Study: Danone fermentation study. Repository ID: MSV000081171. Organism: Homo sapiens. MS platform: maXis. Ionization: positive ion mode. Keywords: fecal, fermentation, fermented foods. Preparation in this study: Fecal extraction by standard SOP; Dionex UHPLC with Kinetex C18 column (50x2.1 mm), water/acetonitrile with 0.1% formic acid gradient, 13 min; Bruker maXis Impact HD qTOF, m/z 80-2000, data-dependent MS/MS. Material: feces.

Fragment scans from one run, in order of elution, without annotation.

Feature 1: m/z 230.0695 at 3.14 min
77.0380[17]|95.0512[11]|105.0325[523]|106.0370[53]|143.0032[14]|149.0576[116]|150.0632[93]|160.9907[43]|163.0269[65]|164.0312[15]|
179.0003[102]|180.0017[12]|181.0359[20]|197.0103[130]|198.0172[17]|207.0523[39]|212.0975[24]|215.0225[271]|216.0252[29]|217.0296[12]|
225.0620[67]|230.0693[999]

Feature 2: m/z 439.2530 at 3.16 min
89.0590[243]|133.0848[198]|144.0775[107]|166.0916[129]|177.1079[115]|178.1194[24]|188.1028[84]|210.1151[94]|232.1312[48]|233.0781[999]|
266.1676[29]|283.0264[23]|437.2425[34]|439.2523[48]

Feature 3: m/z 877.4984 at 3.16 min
149.0501[10]|207.1369[8]|251.0623[8]|285.0617[18]|287.0585[10]|321.0746[9]|334.9305[8]|406.0094[8]|463.2589[11]|475.7173[14]|
478.5745[8]|494.8523[12]|498.1541[10]|665.0494[12]|669.2134[10]|722.7507[8]|858.5514[8]|873.4005[12]|873.5413[13]|874.4834[17]|
875.3311[10]|877.4977[999]

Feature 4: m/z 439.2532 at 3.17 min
87.0436[30]|89.0596[253]|124.0802[27]|133.0862[240]|134.0904[26]|144.0747[58]|146.0954[28]|166.0909[133]|177.1110[139]|188.1019[94]|
199.1218[48]|221.1386[66]|232.1348[25]|233.0778[999]|254.1415[31]|269.1480[31]|283.0254[26]|417.2359[26]|437.1334[31]|437.1993[26]|
437.2528[42]|439.2492[32]

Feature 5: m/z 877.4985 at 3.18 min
165.0541[23]|191.0709[20]|219.0688[23]|233.0842[25]|235.0940[20]|291.1382[20]|326.2173[23]|332.0865[21]|358.1845[20]|361.1582[23]|
444.1974[29]|446.1089[28]|454.1890[21]|607.3135[20]|664.2183[33]|668.2028[20]|669.2146[36]|734.2405[20]|774.0817[20]|784.5967[24]|
873.4739[21]|877.5014[999]

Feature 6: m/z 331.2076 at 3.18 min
81.0313[19]|89.0499[16]|105.0343[23]|121.0647[39]|124.0657[18]|149.0589[343]|150.0619[22]|166.0481[18]|194.0825[15]|197.1004[16]|
212.0490[26]|215.0725[23]|237.1112[17]|244.1124[17]|255.1074[31]|257.1276[24]|299.1170[18]|301.1201[21]|315.1350[18]|329.1574[16]|
329.1909[67]|331.2075[999]

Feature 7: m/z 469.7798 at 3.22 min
87.0440[254]|89.0581[999]|133.0867[856]|144.0791[169]|164.1061[166]|166.0906[657]|177.1134[397]|188.0999[495]|210.1173[576]|232.1302[306]|
240.1066[176]|254.1402[260]|285.1617[290]|343.1646[394]|344.1725[703]|345.1836[339]|362.1303[182]|461.2709[618]|461.7643[335]|467.2232[485]|
467.2561[456]|468.2545[928]

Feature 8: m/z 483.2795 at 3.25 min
80.0541[102]|87.0454[122]|89.0593[948]|124.0790[184]|133.0851[999]|144.0764[249]|155.1002[89]|166.0889[140]|177.1120[551]|188.1006[425]|
199.1266[160]|210.1164[110]|221.1375[230]|232.1284[268]|243.1502[143]|254.1388[100]|265.1630[148]|276.1533[95]|283.1760[94]|349.1411[122]|
472.2850[91]|481.3019[125]

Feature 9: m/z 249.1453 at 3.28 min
81.0325[37]|110.0584[37]|123.1127[45]|139.0340[42]|156.0858[56]|161.0146[44]|166.0596[40]|173.0948[47]|181.0372[37]|186.0462[39]|
189.0608[37]|190.0032[49]|207.1030[71]|209.0390[39]|209.0742[61]|215.0219[49]|216.0195[44]|227.1311[45]|233.1161[47]|234.1831[67]|
236.0713[40]|249.1440[999]

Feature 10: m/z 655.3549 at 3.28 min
89.0601[121]|133.0863[70]|207.0659[34]|257.1258[51]|277.0958[36]|305.1602[33]|337.1093[91]|338.1096[205]|339.1094[70]|341.1463[176]|
341.8855[32]|437.2383[64]|463.2657[35]|481.2630[51]|644.3591[204]|644.8564[110]|652.2808[33]|652.3466[272]|652.8525[142]|653.3082[37]|
653.3458[109]|655.3511[999]

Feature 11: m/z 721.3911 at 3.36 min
87.0426[23]|89.0584[53]|113.0591[23]|133.0860[107]|177.1114[66]|181.0521[35]|211.0901[29]|278.1252[24]|283.1763[25]|371.2242[33]|
393.2110[40]|405.1915[26]|472.2033[24]|481.2723[32]|525.2907[50]|710.4014[131]|710.9075[76]|711.4163[39]|718.3835[135]|718.9092[213]|
719.4043[74]|721.3913[999]

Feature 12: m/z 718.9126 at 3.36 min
89.0607[519]|99.0397[304]|132.0986[259]|133.0835[497]|155.0765[270]|181.0470[999]|191.0852[265]|251.0818[309]|349.1779[304]|375.1317[403]|
377.1832[276]|437.2386[254]|463.2565[248]|472.2076[557]|525.2868[342]|569.2989[254]|708.4217[348]|710.3998[690]|710.8276[265]|710.9022[602]|
711.3716[243]|716.4194[359]

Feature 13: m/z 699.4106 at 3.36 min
89.0599[754]|131.0728[288]|133.0841[999]|137.0608[158]|177.1117[565]|181.0468[257]|245.1197[170]|250.1071[158]|259.1028[205]|275.1985[170]|
338.1925[178]|389.1804[158]|393.2054[182]|419.2240[201]|471.2435[245]|475.1595[182]|677.3942[158]|689.3917[209]|696.3756[403]|696.8768[371]|
697.3789[355]|697.9043[205]

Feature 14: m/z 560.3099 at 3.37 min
89.0584[69]|131.0673[27]|133.0848[46]|144.0729[22]|166.0881[31]|177.1111[34]|188.1049[45]|210.1186[42]|232.1382[19]|254.1436[38]|
276.1536[18]|298.1657[32]|320.1871[18]|337.1035[37]|347.1428[21]|419.2259[18]|549.3115[56]|549.8206[36]|557.3002[39]|557.8282[71]|
558.3305[86]|560.3095[999]

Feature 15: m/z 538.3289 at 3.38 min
89.0599[879]|102.0688[84]|124.0793[111]|131.0691[136]|133.0849[999]|134.0842[56]|146.0938[166]|155.0969[239]|177.1123[566]|199.1254[54]|
221.1390[357]|241.0741[56]|243.1484[157]|265.1762[57]|287.1783[56]|326.1225[63]|326.2086[56]|337.1010[132]|397.2402[93]|465.8916[57]|
535.2864[87]|536.2979[69]

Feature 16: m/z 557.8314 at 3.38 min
89.0619[825]|132.0780[211]|133.0859[999]|144.0747[263]|177.1111[703]|188.1013[427]|221.1374[249]|232.1283[235]|251.0932[258]|298.1599[394]|
320.1620[258]|320.1812[272]|358.1412[216]|546.8538[277]|547.3460[244]|549.3154[647]|549.8165[464]|550.3286[352]|555.1462[239]|556.1860[235]|
556.2711[305]|557.8275[896]

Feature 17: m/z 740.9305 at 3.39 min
89.0583[903]|133.0856[613]|155.0669[261]|177.1133[324]|211.1482[261]|227.0910[255]|233.0650[284]|252.1262[227]|261.1290[273]|391.1866[375]|
393.2197[221]|397.1745[238]|430.4784[233]|525.2910[335]|526.2977[250]|549.2294[221]|732.4140[999]|732.9207[585]|739.2219[289]|739.2620[278]|
739.3476[233]|740.9311[522]

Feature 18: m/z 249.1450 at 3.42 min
94.0386[41]|95.0864[61]|96.0894[45]|131.0871[59]|135.0426[45]|149.0379[61]|150.0633[59]|173.0924[51]|188.1071[57]|190.0462[45]|
191.0995[47]|192.0084[39]|203.0890[39]|210.0846[51]|213.1143[43]|216.0509[49]|218.0835[49]|225.0550[71]|230.0668[108]|231.1375[43]|
238.0368[51]|249.1457[999]

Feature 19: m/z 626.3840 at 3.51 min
87.0450[159]|89.0587[519]|121.0660[139]|133.0846[943]|151.0370[999]|155.1000[278]|177.1121[989]|180.0998[205]|221.1402[268]|249.1101[172]|
265.1577[245]|281.1527[139]|295.0778[189]|309.1903[255]|313.0790[328]|343.1729[142]|347.0276[159]|399.1131[172]|623.2324[172]|624.2192[165]|
624.3264[215]|624.3838[159]

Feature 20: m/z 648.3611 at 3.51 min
89.0585[74]|117.0914[51]|133.0849[69]|134.0874[53]|144.0780[58]|149.0564[62]|177.1122[103]|212.1089[44]|240.1088[60]|331.1562[57]|
335.1878[57]|337.1026[999]|338.1088[140]|345.1501[66]|388.0900[46]|563.2233[47]|637.3730[78]|645.2815[47]|645.3638[71]|645.8784[267]|
646.3860[232]|648.3635[723]

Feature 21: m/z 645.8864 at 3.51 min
81.0384[199]|116.8357[212]|133.0857[936]|167.0716[157]|177.1148[466]|217.1416[174]|232.1297[207]|247.1425[148]|279.2029[182]|306.1130[233]|
335.1890[224]|337.1031[986]|337.1340[284]|407.2082[186]|549.8212[148]|599.2644[169]|605.3200[148]|629.2986[148]|637.3767[390]|637.8871[241]|
643.4149[368]|645.8890[999]

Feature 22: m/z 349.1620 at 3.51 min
111.0415[107]|123.0412[125]|123.1115[125]|141.0901[114]|147.1196[107]|165.0868[110]|165.8342[125]|170.0659[121]|174.0512[151]|186.1265[162]|
189.0945[121]|193.0894[132]|195.1015[125]|197.1582[107]|204.1450[107]|244.1010[143]|257.1158[279]|301.0264[132]|303.1311[180]|329.8094[129]|
347.1522[140]|349.1624[999]

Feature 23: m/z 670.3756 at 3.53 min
133.0847[140]|144.0768[51]|163.0372[36]|175.1133[42]|177.1081[51]|199.0903[40]|207.1100[34]|265.1595[35]|279.1482[33]|296.1620[39]|
300.1263[31]|311.1381[45]|353.1597[43]|363.1204[33]|596.5027[31]|659.3792[48]|659.4238[34]|660.4044[47]|667.3417[57]|667.8931[330]|
668.4006[126]|670.3756[999]

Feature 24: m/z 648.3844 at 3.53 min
89.0585[104]|110.0976[35]|118.0004[37]|124.0753[32]|133.0854[138]|155.0976[48]|163.0208[32]|177.1127[137]|199.1265[33]|221.1403[74]|
243.1568[91]|265.1665[85]|285.0585[34]|327.2071[35]|335.1485[69]|335.1779[73]|337.1035[999]|338.0983[71]|353.2226[36]|623.9846[40]|
645.8879[32]|646.3994[76]

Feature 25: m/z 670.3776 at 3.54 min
89.0601[66]|133.0851[143]|144.0818[70]|175.0945[55]|177.1130[76]|232.1271[75]|236.0690[62]|295.1313[47]|320.1916[56]|359.1494[49]|
360.8885[44]|389.2216[47]|436.2194[69]|560.0869[46]|567.2691[50]|657.8486[51]|659.3850[159]|659.8933[63]|667.3934[69]|667.9047[239]|
668.4032[159]|670.3743[999]

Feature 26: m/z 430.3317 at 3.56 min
89.0586[105]|97.0750[97]|133.0816[150]|138.0863[95]|161.0938[100]|169.0891[119]|173.0986[145]|177.1151[142]|179.0277[97]|192.0082[100]|
192.0902[113]|199.1500[103]|223.1230[97]|227.1467[100]|233.0777[119]|259.0958[103]|293.2062[129]|295.1667[92]|378.2440[108]|411.1673[97]|
414.2074[95]|430.3332[999]

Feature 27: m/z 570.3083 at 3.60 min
149.0834[132]|155.0729[158]|155.1057[160]|159.1187[177]|177.1128[146]|229.1236[107]|280.1217[166]|305.1326[113]|353.1806[279]|394.3095[203]|
400.1321[138]|412.3210[388]|413.3197[158]|414.3501[118]|430.3297[225]|440.1386[107]|472.3428[214]|510.2888[430]|567.3276[113]|567.3838[146]|
568.3215[152]|570.3143[999]

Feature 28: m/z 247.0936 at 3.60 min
87.0990[92]|95.0852[58]|109.0664[76]|116.9869[44]|119.0489[68]|125.0767[86]|148.0963[86]|178.0753[68]|216.0763[71]|223.1604[81]|
234.0803[65]|235.0396[60]|238.0662[84]|245.0799[78]|247.0948[999]

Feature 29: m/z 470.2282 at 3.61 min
89.0592[37]|133.0888[40]|138.0528[30]|138.0912[26]|166.0840[22]|191.0185[21]|206.0830[25]|213.1018[52]|226.1113[42]|233.0760[26]|
240.1200[30]|267.1165[26]|277.1031[23]|281.1324[30]|299.1372[32]|317.1511[67]|345.1430[999]|346.1450[184]|347.1467[22]|467.2381[52]|
468.2448[27]|470.2255[309]

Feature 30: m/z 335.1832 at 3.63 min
95.0449[23]|109.0519[23]|109.1035[23]|139.1278[27]|149.0604[92]|150.0625[30]|151.1192[24]|171.1209[40]|179.0011[25]|179.9984[22]|
204.1166[23]|216.0249[38]|222.0445[23]|222.1658[28]|255.0717[27]|260.0607[25]|281.1173[26]|291.2033[23]|333.1239[33]|333.1532[33]|
333.1924[61]|335.1838[999]

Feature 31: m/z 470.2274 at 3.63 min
138.0884[79]|147.1171[64]|156.0776[74]|183.0834[65]|185.1335[102]|187.1393[60]|191.0794[69]|223.1313[69]|243.1243[65]|264.1239[67]|
316.1245[60]|317.1501[124]|327.1295[65]|345.1432[999]|346.1483[284]|451.2173[129]|454.2711[62]|464.2466[84]|467.2667[127]|468.1895[75]|
468.2587[65]|470.2293[469]

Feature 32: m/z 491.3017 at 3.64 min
89.0601[611]|102.0669[402]|117.0915[285]|124.0807[185]|133.0862[621]|142.0832[168]|146.0897[330]|155.0988[278]|166.0877[247]|175.1256[148]|
177.1101[477]|298.1263[172]|335.1443[192]|396.3146[158]|396.3530[258]|414.3401[309]|472.3422[999]|473.3432[233]|481.2858[158]|488.2484[144]|
489.1213[165]|489.2456[261]

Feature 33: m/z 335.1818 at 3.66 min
105.0380[28]|109.0665[23]|116.9980[25]|124.0736[25]|130.0774[23]|147.0671[24]|149.0600[123]|150.0645[100]|178.1655[27]|201.0863[35]|
265.2975[23]|270.0787[26]|272.1490[23]|280.2131[23]|282.0824[25]|319.2205[29]|323.9670[22]|327.1860[22]|333.1435[33]|333.1689[35]|
333.2031[31]|335.1830[999]

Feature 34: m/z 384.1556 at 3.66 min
109.0655[161]|125.0045[121]|144.0569[282]|151.0313[282]|153.0264[121]|195.0978[118]|196.0544[164]|206.0355[670]|207.0330[164]|214.0879[115]|
224.0468[782]|225.0534[195]|226.0410[146]|252.0431[220]|254.0359[289]|258.1314[130]|270.0522[555]|338.1396[118]|339.1122[124]|367.2752[149]|
382.2770[155]|384.1556[999]

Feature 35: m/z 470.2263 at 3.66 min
138.0946[69]|178.9989[42]|200.1186[43]|226.1088[82]|269.1918[42]|271.1261[59]|274.1143[48]|281.1260[45]|282.1715[41]|285.1184[59]|
345.1010[49]|345.1459[999]|346.1461[314]|347.1600[62]|352.2234[42]|409.2172[69]|418.4767[49]|465.2864[48]|467.2077[58]|467.2567[49]|
468.2556[47]|470.2247[291]

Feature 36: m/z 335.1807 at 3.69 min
105.0284[20]|123.1165[20]|130.0696[18]|149.0583[75]|150.0594[27]|161.1332[19]|203.0983[21]|239.1170[22]|248.0820[21]|249.1386[19]|
260.0849[19]|271.1554[19]|279.2155[21]|284.0850[19]|285.0572[19]|290.0952[18]|315.2493[23]|322.6926[18]|333.0927[118]|333.1736[35]|
333.2056[30]|335.1826[999]

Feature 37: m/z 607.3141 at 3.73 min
86.0976[86]|124.0773[105]|162.0928[73]|164.0669[73]|165.0818[81]|180.1014[999]|181.1023[98]|301.1557[447]|302.1556[79]|303.1225[101]|
303.1687[563]|304.1644[120]|315.1256[95]|337.1035[164]|357.1760[96]|365.1342[93]|482.2255[287]|484.2522[108]|604.1723[86]|604.2155[74]|
605.2857[81]|607.3226[506]

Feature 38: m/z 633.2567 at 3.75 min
180.0999[52]|225.0949[58]|226.0887[46]|238.1063[65]|241.1013[66]|251.1637[42]|253.0929[60]|267.1134[87]|269.1273[52]|270.1140[187]|
271.1056[239]|317.1467[46]|337.1106[72]|345.1038[54]|345.1449[999]|346.1463[213]|347.1187[107]|347.1458[78]|615.2433[53]|616.2429[52]|
631.2798[70]|633.2559[479]

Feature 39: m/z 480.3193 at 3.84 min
95.0497[41]|102.0706[76]|133.0912[57]|177.1114[36]|210.1153[33]|229.1521[31]|245.1521[36]|265.1406[38]|293.1312[32]|358.2236[31]|
380.3303[999]|381.3337[190]|382.2838[50]|382.3470[661]|383.3474[190]|384.3583[34]|398.3394[240]|399.3452[60]|400.3563[74]|421.1447[31]|
466.2016[47]|478.2977[625]

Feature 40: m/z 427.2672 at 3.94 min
95.0487[39]|117.0884[171]|120.0813[36]|135.0766[44]|167.1113[30]|175.1323[65]|233.1880[31]|234.1699[40]|255.1839[37]|258.0959[31]|
278.1583[31]|299.1268[53]|310.1142[42]|364.6895[45]|368.1804[33]|369.2702[29]|373.2900[30]|393.2005[30]|409.2610[57]|411.2340[30]|
425.3120[82]|427.2675[999]

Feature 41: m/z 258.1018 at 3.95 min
105.0333[155]|106.0350[24]|117.0909[84]|118.0958[27]|145.0690[53]|160.9896[130]|163.0746[187]|164.0768[244]|179.0012[182]|180.0053[23]|
197.0121[311]|197.0849[322]|198.0126[35]|206.0846[163]|209.0718[53]|215.0227[548]|216.0259[55]|233.0263[37]|239.1289[44]|240.1294[80]|
241.1350[46]|258.1019[999]

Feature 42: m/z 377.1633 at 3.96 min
105.0340[24]|160.9904[43]|179.0009[49]|197.0117[127]|197.0832[42]|206.0883[32]|215.0232[111]|258.1011[999]|259.1041[74]|295.0843[84]|
313.0952[45]

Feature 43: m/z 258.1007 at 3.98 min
105.0329[181]|106.0372[78]|113.9760[30]|115.0048[32]|117.0910[83]|125.0545[27]|157.0496[37]|160.9910[126]|163.0747[265]|164.0776[225]|
165.0836[49]|179.0011[359]|197.0116[383]|197.0841[195]|198.0160[46]|201.0751[26]|206.0890[147]|207.0529[49]|214.2736[28]|215.0233[539]|
240.1319[30]|258.1015[999]

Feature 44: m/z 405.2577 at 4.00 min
125.0961[120]|143.1036[64]|171.1023[83]|189.1134[107]|197.1326[50]|211.1466[86]|217.1436[296]|223.1463[59]|243.1395[55]|245.1359[372]|
305.2262[60]|323.2338[185]|333.2220[68]|351.2295[477]|352.2331[205]|369.2398[623]|370.2424[124]|371.2398[63]|387.2439[999]|388.2510[281]|
389.2549[62]|405.2635[149]

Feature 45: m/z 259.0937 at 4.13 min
258.1016[6]|259.0416[15]|259.0939[999]|259.1650[5]

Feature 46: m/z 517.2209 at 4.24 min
142.9380[903]|144.9355[150]|149.1324[76]|162.1105[96]|167.0784[72]|233.1049[76]|261.1097[121]|290.2121[92]|293.2138[74]|309.2078[96]|
370.2030[72]|396.2583[96]|414.1637[81]|415.2599[85]|417.2297[72]|478.3066[112]|499.2187[114]|503.5648[81]|514.1237[74]|514.2338[130]|
515.3040[172]|517.2181[999]

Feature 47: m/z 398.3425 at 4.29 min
290.1552[7]|396.1985[9]|396.2539[7]|398.3409[999]

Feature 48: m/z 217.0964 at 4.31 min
106.0372[666]|109.0973[610]|144.0849[971]|160.9932[638]|175.1014[971]|184.9043[500]|185.2087[999]|186.0422[888]|196.0727[610]|197.0115[666]|
201.0277[777]|202.0879[527]|213.9772[805]|215.0182[527]

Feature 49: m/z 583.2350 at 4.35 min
128.0632[44]|143.0882[39]|159.1173[54]|201.1268[73]|329.2453[28]|332.1080[65]|344.1565[46]|349.1683[31]|403.1702[73]|404.1720[42]|
420.2233[28]|463.1960[128]|464.1932[40]|516.8137[28]|523.2153[141]|524.2076[42]|526.2968[40]|527.2841[28]|544.3015[32]|580.3370[108]|
581.3331[102]|583.2374[999]

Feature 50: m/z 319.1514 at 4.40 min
121.0639[53]|149.0233[61]|150.0586[146]|159.0609[78]|162.0927[66]|166.1542[66]|175.1147[56]|181.1185[61]|189.1300[80]|196.0868[58]|
222.0565[70]|229.0320[63]|245.1139[58]|251.9312[90]|260.1100[63]|261.0615[56]|276.8919[83]|289.1089[83]|311.0625[56]|311.8996[70]|
317.1366[102]|319.1537[999]

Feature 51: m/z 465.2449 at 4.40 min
123.0396[89]|126.0222[117]|145.1041[84]|149.0613[104]|157.0629[71]|168.0250[84]|184.1256[77]|249.1120[137]|273.1598[71]|285.1139[126]|
347.2286[100]|411.2907[84]|429.2993[151]|447.2926[202]|449.2961[82]|450.2267[95]|462.2296[77]|462.7654[77]|463.1689[93]|463.2252[120]|
463.2639[190]|465.2494[999]

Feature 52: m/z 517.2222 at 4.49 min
142.9372[999]|159.0913[49]|217.1328[49]|233.0761[53]|246.0725[55]|261.1075[79]|277.1095[62]|293.1756[52]|319.1066[52]|342.2704[59]|
343.2037[49]|347.1825[47]|385.2182[53]|397.2725[207]|398.2762[106]|419.2575[70]|441.2173[61]|470.3455[47]|483.2815[52]|501.3012[55]|
515.3022[199]|517.2207[578]

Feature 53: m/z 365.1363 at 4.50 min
80.0236[35]|125.0713[29]|128.0367[29]|147.1189[35]|165.0885[47]|207.0153[30]|234.0820[29]|237.1633[35]|238.1412[31]|240.2333[36]|
243.0813[33]|243.1063[42]|262.0935[29]|284.1770[34]|325.0635[30]|342.1200[32]|346.2557[30]|347.1614[34]|347.2747[33]|363.2127[40]|
363.2540[48]|365.1346[999]

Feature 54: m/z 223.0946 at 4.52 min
99.0386[24]|121.0307[33]|132.1658[24]|132.8451[29]|148.9873[27]|149.0225[999]|150.0240[120]|151.0384[24]|167.0346[43]|177.0553[840]|
178.0560[176]|178.0953[20]|185.0853[29]|205.1510[23]|223.0972[52]

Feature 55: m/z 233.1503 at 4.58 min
137.0188[84]|150.9871[110]|151.1129[88]|162.9709[88]|163.0283[97]|174.0670[75]|197.0070[136]|207.0614[75]|209.0700[128]|212.0637[92]|
233.1501[999]

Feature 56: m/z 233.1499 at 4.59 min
109.1013[70]|110.0233[67]|147.0416[52]|148.0309[88]|149.0949[57]|160.9822[64]|175.1088[77]|181.9652[75]|183.2092[62]|188.1430[62]|
192.9761[46]|197.0126[103]|213.0043[98]|230.2519[67]|230.9817[44]|231.0604[57]|233.1511[999]

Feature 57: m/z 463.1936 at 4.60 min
83.0196[43]|143.0814[31]|144.0706[54]|163.0766[60]|187.1031[34]|212.1040[37]|255.0990[33]|266.1312[33]|267.1184[42]|347.0945[37]|
371.2559[68]|388.2576[37]|413.3076[39]|429.3011[57]|440.1480[43]|446.2368[35]|452.2549[40]|461.1273[45]|461.2158[71]|461.2602[84]|
461.3047[52]|463.1945[999]

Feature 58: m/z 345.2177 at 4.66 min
105.0339[83]|106.0359[50]|137.0242[35]|146.0585[74]|147.0540[41]|148.0706[45]|149.0646[66]|163.0741[329]|164.0810[59]|170.0592[75]|
174.0911[39]|184.0751[58]|205.0576[33]|206.0717[38]|207.0775[48]|284.2001[156]|285.1977[250]|286.2030[83]|301.1986[35]|316.8053[36]|
327.2099[33]|345.2183[999]

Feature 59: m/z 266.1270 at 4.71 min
89.0239[958]|140.0036[556]|154.0023[613]|163.0056[448]|173.0839[602]|174.0873[227]|182.0324[330]|186.0582[206]|190.9817[330]|191.0361[402]|
191.0886[360]|205.1115[201]|208.9918[283]|210.0628[999]|219.0681[422]|221.0594[242]|225.0584[283]|237.0650[335]|238.0977[664]|247.1628[196]|
248.0950[196]|266.1298[247]

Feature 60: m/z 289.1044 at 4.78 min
85.1028[194]|96.9955[66]|97.0999[81]|111.1154[87]|120.0776[115]|127.1114[72]|145.0445[162]|149.0926[106]|151.1111[122]|152.0280[78]|
174.0430[69]|192.1019[78]|229.1311[66]|244.1321[66]|246.0462[75]|247.1700[66]|248.0893[75]|258.1258[190]|271.1314[78]|271.1938[75]|
273.2138[91]|289.1045[999]

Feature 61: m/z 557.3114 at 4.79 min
119.0836[51]|123.0801[95]|126.0286[62]|141.0509[56]|145.1020[61]|156.0408[57]|169.0486[522]|170.0560[158]|189.0973[59]|193.0452[51]|
245.1391[57]|325.2575[63]|349.1865[61]|371.2621[96]|372.2611[66]|461.2737[75]|471.2504[52]|539.3076[52]|543.3126[60]|555.3113[53]|
555.3441[101]|557.3126[999]

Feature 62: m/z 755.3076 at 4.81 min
129.0707[18]|147.0796[18]|155.0733[16]|157.1027[22]|195.1124[37]|199.0993[19]|253.1598[83]|313.1813[67]|335.1667[33]|411.2022[16]|
455.2067[27]|515.2272[48]|516.2267[23]|575.2479[39]|635.2705[75]|636.2754[17]|695.2929[189]|696.3195[58]|697.2931[18]|752.3445[17]|
753.3355[27]|755.3132[999]

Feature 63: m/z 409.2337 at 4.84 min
125.0537[506]|137.0624[373]|143.0716[360]|157.1258[640]|163.0713[373]|164.1409[466]|165.1335[440]|195.1103[853]|197.0558[346]|209.1181[493]|
215.0640[346]|249.0914[360]|261.2034[373]|299.1504[440]|307.1615[400]|367.1577[480]|375.2987[560]|385.1926[533]|389.2855[480]|407.1978[520]|
407.2407[999]|407.2907[466]
